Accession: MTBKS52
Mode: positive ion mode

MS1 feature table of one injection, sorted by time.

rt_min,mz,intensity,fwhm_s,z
5.54,141.961,4.0e1,8,-
5.54,672.198,1.3e1,3,-
5.55,145.933,1.3e1,5,-
5.56,285.176,1.3e1,5,-
5.56,113.964,5.9e1,37,-
5.56,835.261,3.0e1,2,-
5.56,716.177,2.7e1,3,-
5.57,112.955,1.2e1,7,-
5.58,595.300,3.0e1,4,-
5.58,596.286,1.3e1,3,-
5.59,271.192,2.3e1,4,-
5.60,128.951,5.3e1,9,-
5.62,171.994,1.2e1,8,-
5.63,468.233,5.4e1,4,-
5.63,169.976,1.3e1,10,-
5.66,719.219,4.9e1,4,-
5.66,112.015,2.5e1,17,-
5.67,771.240,4.9e1,4,1
5.67,139.987,1.2e1,3,-
5.68,115.966,1.7e1,12,-
5.69,859.199,1.1e1,6,-
5.70,739.184,2.8e1,3,-
5.70,659.156,2.4e1,2,-
5.71,285.170,3.1e1,5,-
5.73,112.960,1.5e1,6,-
5.75,229.141,1.9e1,3,-
5.75,100.508,1.2e1,8,-
5.77,111.986,1.8e1,10,-
5.78,113.965,5.2e1,5,-
5.78,154.993,1.5e1,7,-
5.78,186.955,3.3e1,4,-
5.78,493.126,1.5e1,4,-
5.78,171.995,1.2e1,5,-
5.80,141.958,3.4e1,22,-
5.83,186.960,3.0e1,6,-
5.83,169.978,1.3e1,9,-
5.84,493.134,1.3e1,4,-
5.84,111.982,2.0e1,7,-
5.85,227.022,2.3e1,3,-
5.88,156.967,1.4e1,7,-
5.89,237.957,4.5e1,4,-
5.89,139.037,3.3e1,3,-
5.90,121.030,3.1e1,3,-
5.91,233.985,1.3e1,4,-
5.93,186.958,3.8e1,3,-
5.94,1464.008,5.9e1,5,-
5.94,358.140,3.8e1,4,-
5.94,341.133,2.5e1,3,-
5.94,139.988,1.3e1,7,-
5.95,111.986,1.9e1,8,-
5.95,1138.766,1.2e1,3,-
5.98,186.955,4.5e1,3,-
5.99,112.958,1.5e1,2,-
6.00,211.131,6.0e1,3,-
6.00,982.964,1.6e1,3,-
6.00,112.016,2.5e1,15,-
6.02,169.975,1.5e1,9,-
6.04,469.102,2.7e1,4,-
6.04,139.027,1.3e1,4,-
6.05,128.951,5.1e1,23,-
6.05,171.991,1.1e1,3,-
6.06,110.018,1.7e1,16,-
6.07,775.203,4.5e1,4,1
6.07,186.960,3.7e1,5,-
6.08,660.199,2.0e1,2,-
6.08,527.140,1.7e1,4,-
6.10,112.954,1.1e1,4,-
6.12,141.960,4.0e1,15,-
6.12,570.337,1.4e1,6,-
6.13,690.201,4.5e1,4,-
6.13,186.958,3.7e1,5,-
6.14,169.979,2.2e1,5,-
6.14,115.963,1.7e1,12,-
6.16,171.994,1.4e1,8,-
6.18,111.983,2.0e1,16,-
6.19,114.971,1.4e1,3,-
6.19,159.960,1.1e1,3,-
6.20,128.951,5.8e1,23,-
6.21,145.929,1.1e1,5,-
6.23,100.508,1.3e1,20,-
6.24,115.073,2.3e1,3,-
6.26,143.962,1.2e1,3,-
6.27,115.965,2.0e1,6,-
6.29,186.957,3.6e1,5,-
6.29,509.135,1.4e1,4,-
6.31,145.933,1.7e1,5,-
6.31,100.506,1.3e1,3,-
6.32,179.140,3.7e1,2,-
6.32,112.014,2.5e1,14,-
6.32,112.957,1.3e1,8,-
6.34,457.107,1.9e1,3,-
6.35,669.174,5.1e1,4,-
6.35,110.018,1.8e1,10,-
6.35,139.991,1.5e1,8,-
6.41,171.992,1.5e1,9,-
6.42,169.977,1.5e1,6,-
6.43,186.959,4.4e1,20,-
6.44,186.955,3.3e1,6,-
6.44,195.137,1.5e1,5,-
6.44,195.133,1.4e1,4,-
6.45,141.960,4.4e1,30,-
6.47,269.137,2.2e1,6,-
6.48,419.093,5.5e1,3,-
6.48,405.120,1.8e1,3,-
6.48,145.932,1.1e1,3,-
6.49,154.987,1.4e1,5,-
6.49,169.981,1.3e1,4,-
6.50,241.883,1.1e1,11,-
6.55,115.964,1.9e1,26,-
6.55,112.962,1.4e1,5,-
6.55,114.969,1.4e1,8,-
6.55,111.520,1.1e1,8,-
6.58,128.952,4.7e1,4,-
6.58,110.017,2.0e1,14,-
6.60,171.995,1.7e1,18,-
6.67,139.988,1.8e1,6,-
6.70,112.958,1.3e1,12,-
6.71,145.937,1.5e1,3,-
6.71,114.969,1.4e1,9,-
6.71,100.509,1.2e1,12,-
6.71,169.979,1.6e1,6,-
6.71,154.991,1.4e1,4,-
6.72,241.889,1.1e1,3,-
6.76,156.980,1.1e1,4,-
6.77,186.955,4.1e1,17,-
6.77,145.926,1.5e1,4,-
6.79,169.974,1.7e1,6,-
6.85,110.017,2.2e1,22,-
6.89,114.970,1.5e1,9,-
6.89,182.984,1.2e1,7,-
6.90,156.965,1.1e1,2,-
6.94,112.016,3.8e1,38,-
6.95,112.959,1.2e1,7,-
6.96,169.981,1.3e1,3,-
6.99,112.014,3.3e1,13,-
6.99,156.969,1.4e1,7,-
7.00,349.197,1.4e1,5,-
7.01,557.164,2.8e1,3,-
7.02,141.962,3.3e1,6,-
7.04,111.985,2.8e1,5,-
7.05,186.958,4.4e1,14,-
7.05,139.994,1.5e1,6,-
7.07,330.074,3.0e1,3,-
7.07,171.991,1.7e1,14,-
7.08,714.062,4.5e1,3,-
7.09,110.015,2.0e1,8,-
7.09,145.933,1.3e1,6,-
7.09,117.938,1.1e1,3,-
7.10,154.989,1.4e1,9,-
7.10,112.958,1.2e1,6,-
7.11,143.958,1.1e1,5,-
7.12,159.969,1.4e1,3,-
7.13,169.979,2.0e1,4,-
7.14,111.981,2.0e1,6,-
7.15,311.221,5.7e1,3,1
7.15,267.065,5.2e1,3,-
7.15,171.104,2.7e1,3,-
7.15,328.244,1.2e1,3,-
7.16,307.086,6.2e1,4,-
7.16,374.287,6.0e1,4,-
7.16,709.369,5.9e1,2,-
7.16,585.412,5.8e1,2,-
7.16,692.354,5.3e1,3,-
7.16,695.401,4.7e1,3,-
7.16,135.117,4.1e1,4,-
7.16,387.144,4.1e1,4,-
7.16,239.178,3.2e1,2,-
7.16,706.368,3.0e1,3,-
7.16,384.150,2.9e1,5,-
7.16,265.214,2.7e1,3,-
7.16,150.138,1.7e1,4,-
7.16,247.205,1.3e1,3,-
7.17,367.186,5.1e1,4,-
7.17,360.273,4.2e1,4,-
7.17,133.101,4.2e1,4,-
7.17,346.255,3.5e1,4,-
7.17,424.161,2.2e1,4,-
7.18,163.040,2.4e1,4,-
7.20,111.986,1.8e1,5,-
7.21,497.145,3.2e1,3,-
7.23,154.992,1.8e1,5,-
7.25,141.962,3.6e1,5,-
7.25,145.930,1.9e1,11,-
7.27,139.986,1.5e1,4,-
7.27,171.990,1.4e1,4,-
7.29,115.965,2.0e1,8,-
7.29,100.507,1.5e1,8,-
7.31,528.155,4.7e1,4,-
7.35,186.957,5.2e1,24,-
7.36,156.971,1.9e1,5,-
7.36,139.991,1.6e1,10,-
7.37,112.960,1.5e1,3,-
7.37,111.986,1.7e1,4,-
7.38,111.517,1.2e1,14,-
7.39,114.970,1.1e1,2,-
7.41,401.174,6.0e1,3,-
7.41,127.042,2.4e1,4,-
7.42,401.180,6.2e1,4,-
7.42,130.966,6.0e1,17,-
7.42,156.966,1.1e1,7,-
